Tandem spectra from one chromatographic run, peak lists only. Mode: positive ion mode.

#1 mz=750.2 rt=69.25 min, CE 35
731.4 100
523.4 81
621.2 67
740.0 66
732.5 65
691.3 63
714.2 61
489.4 56
671.0 50
636.2 49
652.4 43
264.1 42
477.6 42
611.9 39

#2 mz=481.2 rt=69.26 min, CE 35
444.3 100
465.8 77
473.2 46
401.1 23
407.8 20
435.1 16
463.3 14
392.0 12
319.1 9
423.2 8
421.4 8
334.9 8
369.3 8
413.7 8

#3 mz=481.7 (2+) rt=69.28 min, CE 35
444.3 100
833.3 92
465.7 57
473.3 46
834.3 23
408.0 21
639.3 18
606.4 14
451.8 13
607.4 10
401.1 9
657.4 7
466.3 7
463.0 7

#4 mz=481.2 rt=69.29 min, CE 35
444.2 100
465.6 68
473.3 36
408.2 13
401.1 12
356.7 7
451.7 7
441.2 6
435.2 6
463.5 6
472.3 5
392.2 5
462.8 5
445.6 4

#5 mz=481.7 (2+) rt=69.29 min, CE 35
833.3 100
465.8 99
444.4 94
473.1 40
834.4 38
408.3 28
607.4 19
473.8 16
639.3 16
606.2 12
451.8 12
640.5 10
835.5 10
401.2 9

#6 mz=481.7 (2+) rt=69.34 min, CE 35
444.3 100
833.3 93
465.8 75
473.2 37
834.4 22
639.4 21
408.2 19
607.4 17
451.7 17
606.5 12
463.2 9
401.2 9
275.0 7
730.1 6

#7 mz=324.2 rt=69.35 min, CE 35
268.1 100
278.2 6
306.1 5

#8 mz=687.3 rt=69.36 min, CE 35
558.3 100
612.3 19
669.3 9

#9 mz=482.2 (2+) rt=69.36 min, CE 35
465.9 100
444.4 81
833.3 77
473.1 31
834.3 26
607.4 14
639.2 14
445.3 13
401.3 11
835.3 11
408.1 11
417.2 9
473.8 6
177.1 5

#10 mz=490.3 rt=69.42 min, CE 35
472.4 100
184.0 39

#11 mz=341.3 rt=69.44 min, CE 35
325.2 100

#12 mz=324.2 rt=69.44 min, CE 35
268.1 100

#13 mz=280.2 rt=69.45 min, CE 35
248.0 100
220.1 16

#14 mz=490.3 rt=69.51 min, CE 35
472.3 100
184.0 34

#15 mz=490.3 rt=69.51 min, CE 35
473.3 100
184.1 31
472.3 9
185.0 8

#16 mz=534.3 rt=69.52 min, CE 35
516.3 100
184.0 80

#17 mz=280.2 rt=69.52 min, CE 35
248.0 100
220.0 18

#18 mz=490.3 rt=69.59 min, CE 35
472.3 100
184.0 40

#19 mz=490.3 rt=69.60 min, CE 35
473.3 100
184.0 36
472.4 20
185.0 9

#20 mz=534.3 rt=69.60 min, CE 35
516.4 100
184.0 66

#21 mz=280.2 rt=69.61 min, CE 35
248.0 100
220.0 17

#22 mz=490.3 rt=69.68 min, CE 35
473.3 100
184.1 33
472.3 15
185.1 8

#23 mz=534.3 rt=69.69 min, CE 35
516.3 100
184.0 73

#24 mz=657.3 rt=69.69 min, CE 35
511.3 100
275.2 58
495.4 57
493.4 55
291.1 40
204.1 30
639.4 20
640.3 14
220.0 14
454.3 12
437.3 10
203.0 10
219.1 9
621.1 7

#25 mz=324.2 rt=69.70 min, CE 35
268.1 100
212.1 4

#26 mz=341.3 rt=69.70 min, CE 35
325.2 100

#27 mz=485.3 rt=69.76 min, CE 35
467.5 100
276.4 96
312.2 74
425.8 74
476.9 66
469.7 61
411.4 52
438.4 52
339.0 44
277.4 39
439.3 36
215.1 35
421.1 33
295.2 31

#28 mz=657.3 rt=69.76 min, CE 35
511.4 100
275.2 55
493.3 48
495.4 46
291.2 40
204.1 24
639.1 20
640.2 20
220.1 13
203.0 11
437.2 11
477.4 7
421.1 7
219.1 7

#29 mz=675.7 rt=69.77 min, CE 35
657.2 100
640.3 70
639.4 70
658.3 64
630.9 53
624.2 41
629.2 40
529.3 37
613.4 35
475.2 33
511.0 32
559.4 31
580.8 28
610.7 26

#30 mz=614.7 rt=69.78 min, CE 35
596.3 100
597.3 78
571.0 23
587.4 23
568.0 20
557.4 16
469.3 13
500.2 12
445.5 12
533.4 12
579.2 11
550.2 11
499.0 10
554.6 10

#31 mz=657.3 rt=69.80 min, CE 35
511.3 100
493.4 50
275.2 45
495.4 34
639.4 24
291.2 24
204.1 19
640.5 18
219.1 11
437.3 10
220.1 10
203.2 10
494.6 9
624.8 9

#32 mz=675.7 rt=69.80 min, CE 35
657.2 100
639.6 20
586.9 13
621.2 12
667.5 9
578.7 9
658.4 8
570.9 7
563.5 7
629.3 7
558.1 7
603.1 7
368.9 6
577.5 6

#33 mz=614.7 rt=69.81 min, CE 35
596.5 100
597.3 32
554.4 24
570.5 22
516.5 22
571.3 20
549.6 18
364.7 17
526.5 15
485.2 15
456.5 15
587.5 14
498.5 12
605.4 12

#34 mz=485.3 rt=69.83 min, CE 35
467.3 100
421.3 96
425.3 55
441.3 55
369.1 41
276.3 35
329.2 28
403.4 25
370.3 23
438.6 23
325.9 21
331.2 21
457.0 19
277.1 19

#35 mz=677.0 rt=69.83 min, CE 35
658.2 100
613.1 26
656.3 25
547.1 22
504.3 19
445.3 19
552.3 19
439.0 18
559.2 18
659.2 17
560.4 17
641.8 16
426.4 16
632.5 14

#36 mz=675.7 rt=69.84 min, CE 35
657.4 100
639.4 41
509.4 20
666.7 19
626.2 15
528.4 15
630.4 13
330.9 13
613.3 11
411.1 11
577.5 9
353.0 9
404.3 9
479.1 9

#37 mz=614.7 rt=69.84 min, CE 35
596.4 100
597.4 54
578.4 27
595.1 23
455.4 19
517.1 15
556.8 14
555.5 14
529.2 13
304.1 12
467.0 12
573.5 11
558.9 9
496.0 9

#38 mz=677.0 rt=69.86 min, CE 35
658.4 100
547.5 74
506.0 61
296.3 40
377.5 39
471.1 36
560.4 36
573.4 32
561.7 30
659.3 30
640.3 30
578.4 26
647.3 24
596.7 24

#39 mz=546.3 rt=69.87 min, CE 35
405.3 100
528.2 13

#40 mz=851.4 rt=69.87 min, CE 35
689.4 100
671.3 4

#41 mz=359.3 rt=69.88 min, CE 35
341.2 100
323.3 15
251.4 9
342.2 5
350.0 4

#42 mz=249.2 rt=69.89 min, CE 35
172.9 100
114.9 28
231.0 26
221.1 18
116.9 13
174.9 8
100.8 5

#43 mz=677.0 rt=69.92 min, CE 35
658.3 100
631.4 56
363.7 38
659.4 33
645.1 33
613.8 31
655.4 23
656.5 19
396.6 18
641.1 18
677.2 18
611.1 16
591.4 16
628.2 15

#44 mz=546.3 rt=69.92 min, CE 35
405.3 100
528.3 10
527.6 7
319.4 5

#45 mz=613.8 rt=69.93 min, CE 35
595.5 100
585.3 16
596.5 14
594.7 11
515.5 11
564.3 10
540.3 8
438.5 8
567.4 6
488.2 6
578.5 6
539.6 5
575.2 5
605.2 5

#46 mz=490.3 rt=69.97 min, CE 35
472.3 100
184.0 36

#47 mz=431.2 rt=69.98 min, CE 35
333.2 100
259.2 52
413.2 38
241.2 25

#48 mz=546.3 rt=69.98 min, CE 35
405.3 100
528.4 11
387.3 4

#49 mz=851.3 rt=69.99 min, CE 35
689.3 100
671.4 6

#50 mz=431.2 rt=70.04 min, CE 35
333.2 100
259.1 59
413.1 42
241.2 25
315.2 4

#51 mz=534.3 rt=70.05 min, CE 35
516.4 100
184.0 19

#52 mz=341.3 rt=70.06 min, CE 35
325.2 100

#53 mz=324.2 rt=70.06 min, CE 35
268.1 100

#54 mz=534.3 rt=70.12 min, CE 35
516.3 100
184.0 25

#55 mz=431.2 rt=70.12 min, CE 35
333.2 100
259.2 48
413.2 34
241.1 21

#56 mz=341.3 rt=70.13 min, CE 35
325.2 100

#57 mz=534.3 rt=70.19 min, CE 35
516.3 100
184.0 24

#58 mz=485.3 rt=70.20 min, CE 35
467.6 100
460.7 92
376.4 88
387.2 85
475.7 74
411.1 74
309.4 63
299.2 55
184.1 50
355.1 50
330.9 42
204.9 39
223.0 33
209.1 30

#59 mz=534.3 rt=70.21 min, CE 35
517.4 100
184.0 20
516.7 12
185.1 4

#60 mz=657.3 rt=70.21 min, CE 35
511.4 100
495.3 54
275.3 50
493.4 49
291.2 43
639.3 29
204.1 21
640.4 18
220.0 17
437.2 13
219.1 12
454.3 10
203.3 9
449.3 6

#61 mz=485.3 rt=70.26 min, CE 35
467.3 100
399.0 36
331.1 31
439.2 24
287.4 22
468.3 20
276.0 19
470.2 19
261.2 18
235.2 16
401.0 16
461.5 14
441.6 13
456.9 13

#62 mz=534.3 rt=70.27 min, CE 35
517.3 100
184.0 18
516.3 7

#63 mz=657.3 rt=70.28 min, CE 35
511.3 100
275.2 49
493.3 45
495.3 40
291.3 28
204.1 19
640.4 15
219.1 12
437.3 10
639.3 9
220.2 9
638.7 7
203.0 6
454.3 5

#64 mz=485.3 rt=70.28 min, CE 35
468.2 100
476.8 75
444.8 44
194.8 27
441.2 22
450.4 21
443.3 19
464.4 17
419.3 16
334.6 15
278.8 15
442.5 15
323.1 13
380.5 13

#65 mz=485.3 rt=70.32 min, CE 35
467.5 100
436.4 82
455.2 47
353.2 40
404.2 35
449.7 26
447.2 26
476.5 20
466.5 19
444.2 17
396.8 16
468.3 16
265.2 15
382.6 15

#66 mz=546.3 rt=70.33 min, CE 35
405.3 100
528.2 13

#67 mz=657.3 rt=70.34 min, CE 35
511.3 100
275.2 61
493.4 50
495.4 43
291.2 39
639.3 31
204.1 26
640.4 23
220.1 17
437.2 14
219.3 13
203.2 11
421.3 7
454.5 7

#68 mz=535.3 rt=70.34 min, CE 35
517.4 100
184.0 14
516.3 11
185.1 5

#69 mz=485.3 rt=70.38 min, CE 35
468.0 100
384.2 65
454.3 58
336.3 56
451.4 51
468.7 49
313.9 49
436.5 46
238.2 43
399.5 43
411.9 39
390.2 38
469.3 37
389.1 33

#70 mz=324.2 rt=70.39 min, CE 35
268.1 100

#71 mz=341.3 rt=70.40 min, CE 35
325.2 100
307.2 6

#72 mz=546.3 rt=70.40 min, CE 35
405.3 100
528.2 18
319.3 5
485.3 4
503.3 4

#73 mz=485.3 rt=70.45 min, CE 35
476.8 100
468.5 79
444.6 34
443.1 29
395.1 26
450.5 25
175.4 22
325.8 20
477.8 16
355.6 16
184.0 14
469.5 13
311.2 13
412.3 12

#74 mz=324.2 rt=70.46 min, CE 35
268.1 100

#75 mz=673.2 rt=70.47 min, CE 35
511.3 100
527.1 14
655.2 12
654.5 10
627.0 10
291.2 9
437.1 8
640.8 8
512.4 6
614.1 6
636.1 5
275.1 5
629.2 4
421.2 4

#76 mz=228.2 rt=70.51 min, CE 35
193.1 100
211.0 70
175.1 58
210.1 43
94.9 5
96.8 5
109.0 5
151.0 4

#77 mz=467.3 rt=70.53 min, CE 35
449.0 100
279.1 26
349.1 22
449.6 20
409.0 18
403.3 16
403.9 16
347.2 16
407.2 14
354.5 13
234.9 12
269.2 11
295.5 11
426.4 11

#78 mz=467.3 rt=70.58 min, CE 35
449.2 100
237.0 19
148.8 16
457.8 16
412.4 15
426.2 15
369.3 15
395.2 14
407.0 14
365.4 13
443.8 13
371.2 12
251.4 11
380.7 11

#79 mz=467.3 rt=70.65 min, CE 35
449.1 100
295.1 21
450.4 20
437.4 19
337.4 18
292.3 15
407.2 11
418.3 11
382.5 8
421.2 8
458.4 8
441.9 8
359.6 7
262.1 7

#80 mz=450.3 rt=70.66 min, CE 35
309.2 100
314.3 42
432.3 13
313.3 8
154.9 5
404.5 4

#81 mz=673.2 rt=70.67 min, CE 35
511.4 100
655.4 56
627.1 56
291.2 29
654.5 24
531.3 22
509.4 20
609.3 19
527.2 18
610.2 15
220.3 15
275.2 13
563.8 13
643.3 11

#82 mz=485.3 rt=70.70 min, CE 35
467.0 100
367.2 34
468.0 28
409.2 26
348.5 23
323.4 20
421.2 19
339.0 19
369.3 18
353.3 18
313.4 18
302.9 15
387.2 14
465.9 13

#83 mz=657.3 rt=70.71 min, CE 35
511.3 100
275.1 56
493.3 56
495.3 42
291.2 34
204.1 30
639.4 23
220.0 17
437.2 15
640.5 14
218.9 10
203.1 10
477.4 7
454.3 6

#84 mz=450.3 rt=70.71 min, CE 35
309.3 100
314.3 59
313.4 22
432.2 19
155.0 5

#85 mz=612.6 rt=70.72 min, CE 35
594.2 100
566.1 59
595.1 39
531.0 33
585.6 33
483.2 31
480.3 31
552.2 29
401.2 24
518.9 22
557.7 22
471.4 22
473.2 22
479.0 19

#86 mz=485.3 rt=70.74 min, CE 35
467.3 100
313.3 21
422.1 18
414.7 16
421.4 16
276.3 15
420.4 15
441.3 14
382.2 12
436.8 12
323.4 12
367.4 11
439.4 10
383.4 10

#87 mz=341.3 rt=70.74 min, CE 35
325.2 100

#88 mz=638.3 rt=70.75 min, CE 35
620.1 100
554.1 51
602.1 36
220.0 24
304.1 24
285.9 19
621.2 9
335.4 9
584.4 8
585.4 7
534.8 5
250.1 4

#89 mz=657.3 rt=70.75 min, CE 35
511.4 100
495.4 66
275.2 64
291.2 52
493.4 47
639.4 37
640.4 28
204.2 19
203.3 16
220.0 15
437.2 15
219.0 10
492.8 8
454.3 7

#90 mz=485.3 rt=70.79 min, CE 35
466.9 100
467.8 46
325.3 41
477.1 30
434.0 29
441.3 27
343.2 25
444.4 24
313.5 22
409.5 22
256.3 18
346.2 18
395.9 17
451.7 17

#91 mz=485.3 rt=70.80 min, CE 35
468.4 100
443.2 82
347.2 41
421.5 34
277.0 29
445.0 27
396.2 21
394.8 16
437.4 16
467.5 16
323.2 14
239.2 13
391.2 12
169.1 11

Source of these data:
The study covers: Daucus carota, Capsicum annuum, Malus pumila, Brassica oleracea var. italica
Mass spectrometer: LTQ-FT (Thermo Fisher Scientific)
Sample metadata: isolate: KDRI2022_SE62_KP002; organism: Brassica oleracea var. italica; tissue: stalk and floret
Data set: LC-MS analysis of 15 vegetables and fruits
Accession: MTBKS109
